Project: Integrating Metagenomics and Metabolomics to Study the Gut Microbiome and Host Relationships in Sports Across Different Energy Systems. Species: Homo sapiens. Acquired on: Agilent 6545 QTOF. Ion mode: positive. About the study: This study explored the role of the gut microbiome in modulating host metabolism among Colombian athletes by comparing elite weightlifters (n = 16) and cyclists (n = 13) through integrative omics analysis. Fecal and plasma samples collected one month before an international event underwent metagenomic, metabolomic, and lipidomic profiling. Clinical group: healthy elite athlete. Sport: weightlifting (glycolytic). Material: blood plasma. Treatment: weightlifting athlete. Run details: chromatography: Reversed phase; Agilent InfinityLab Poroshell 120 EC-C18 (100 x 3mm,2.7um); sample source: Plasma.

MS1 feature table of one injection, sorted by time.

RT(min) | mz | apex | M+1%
16.28 | 717.559 | 2.3e3 | -
16.28 | 155.070 | 2.2e3 | -
16.28 | 758.334 | 1.7e3 | -
16.29 | 524.440 | 5.5e3 | -
16.29 | 477.395 | 4.7e3 | -
16.29 | 309.279 | 4.1e3 | -
16.29 | 590.452 | 3.4e3 | -
16.29 | 751.559 | 2.8e3 | -
16.29 | 541.449 | 2.6e3 | -
16.29 | 749.536 | 2.5e3 | -
16.29 | 85.101 | 2.1e3 | -
16.29 | 103.955 | 1.8e3 | -
16.31 | 524.417 | 6.5e3 | -
16.31 | 666.641 | 6.1e3 | 48
16.31 | 539.432 | 2.2e3 | -
16.33 | 610.505 | 4.9e3 | -
16.34 | 284.295 | 7.5e3 | -
16.34 | 642.631 | 5.1e3 | 51
16.34 | 768.693 | 2.3e3 | -
16.34 | 779.583 | 2.0e3 | -
16.34 | 725.609 | 1.8e3 | -
16.34 | 631.480 | 1.4e3 | -
16.36 | 775.602 | 3.7e3 | -
16.36 | 197.190 | 3.4e3 | -
16.36 | 454.374 | 3.1e3 | -
16.36 | 285.335 | 1.7e3 | -
16.36 | 133.102 | 1.5e3 | -
16.36 | 726.611 | 1.5e3 | -
16.38 | 794.062 | 1.7e3 | -
16.39 | 774.632 | 3.1e3 | -
16.39 | 548.900 | 2.6e3 | -
16.39 | 1096.794 | 2.4e3 | -
16.39 | 818.566 | 2.3e3 | -
16.39 | 770.514 | 2.0e3 | -
16.39 | 610.185 | 1.7e3 | -
16.41 | 728.578 | 4.9e3 | -
16.41 | 742.616 | 3.0e3 | -
16.41 | 558.463 | 2.3e3 | -
16.41 | 840.640 | 2.2e3 | -
16.41 | 816.702 | 2.0e3 | -
16.41 | 899.494 | 1.7e3 | -
16.41 | 372.103 | 1.6e3 | -
16.41 | 858.550 | 1.3e3 | -
16.43 | 177.112 | 2.2e3 | -
16.43 | 767.640 | 2.0e3 | -
16.43 | 828.673 | 1.7e3 | -
16.43 | 372.293 | 1.7e3 | -
16.43 | 888.486 | 1.5e3 | -
16.44 | 436.365 | 7.7e3 | -
16.44 | 850.251 | 4.0e3 | 84
16.44 | 1052.767 | 3.4e3 | -
16.44 | 391.344 | 2.4e3 | -
16.44 | 402.359 | 2.2e3 | -
16.44 | 857.720 | 1.5e3 | -
16.46 | 822.635 | 6.6e3 | -
16.46 | 185.117 | 1.2e3 | -
16.47 | 610.504 | 2.7e3 | -
16.47 | 854.624 | 1.8e3 | -
16.47 | 797.697 | 1.7e3 | -
16.47 | 825.652 | 1.6e3 | -
16.49 | 319.300 | 4.9e3 | -
16.49 | 1008.743 | 3.3e3 | -
16.49 | 184.111 | 1.8e3 | -
16.49 | 796.736 | 1.8e3 | -
16.49 | 540.451 | 1.2e3 | -
16.51 | 804.604 | 3.2e3 | -
16.51 | 735.614 | 1.9e3 | -
16.51 | 776.626 | 1.7e3 | -
16.52 | 267.269 | 6.5e3 | -
16.52 | 521.422 | 6.2e3 | -
16.52 | 517.387 | 5.2e3 | -
16.52 | 441.299 | 5.1e3 | -
16.52 | 491.375 | 4.8e3 | 54
16.52 | 452.395 | 4.2e3 | -
16.52 | 816.635 | 3.0e3 | -
16.52 | 95.085 | 2.8e3 | -
16.52 | 748.579 | 2.8e3 | 58
16.52 | 482.860 | 2.7e3 | -
16.52 | 589.446 | 2.6e3 | -
16.52 | 992.744 | 2.3e3 | 76
16.52 | 477.395 | 2.1e3 | -
16.52 | 111.117 | 2.1e3 | -
16.52 | 298.380 | 2.0e3 | -
16.52 | 791.623 | 2.0e3 | -
16.52 | 441.320 | 1.5e3 | -
16.54 | 814.574 | 3.8e3 | -
16.54 | 964.716 | 3.5e3 | 62
16.54 | 360.325 | 2.5e3 | -
16.54 | 392.338 | 2.4e3 | -
16.54 | 123.117 | 2.4e3 | -
16.54 | 435.369 | 2.3e3 | -
16.54 | 212.238 | 2.2e3 | -
16.54 | 742.642 | 2.1e3 | -
16.54 | 587.514 | 2.1e3 | -
16.54 | 549.451 | 1.9e3 | -
16.54 | 543.430 | 1.8e3 | -
16.54 | 809.736 | 1.8e3 | -
16.54 | 794.726 | 1.8e3 | -
16.54 | 628.510 | 1.8e3 | -
16.54 | 587.457 | 1.5e3 | -
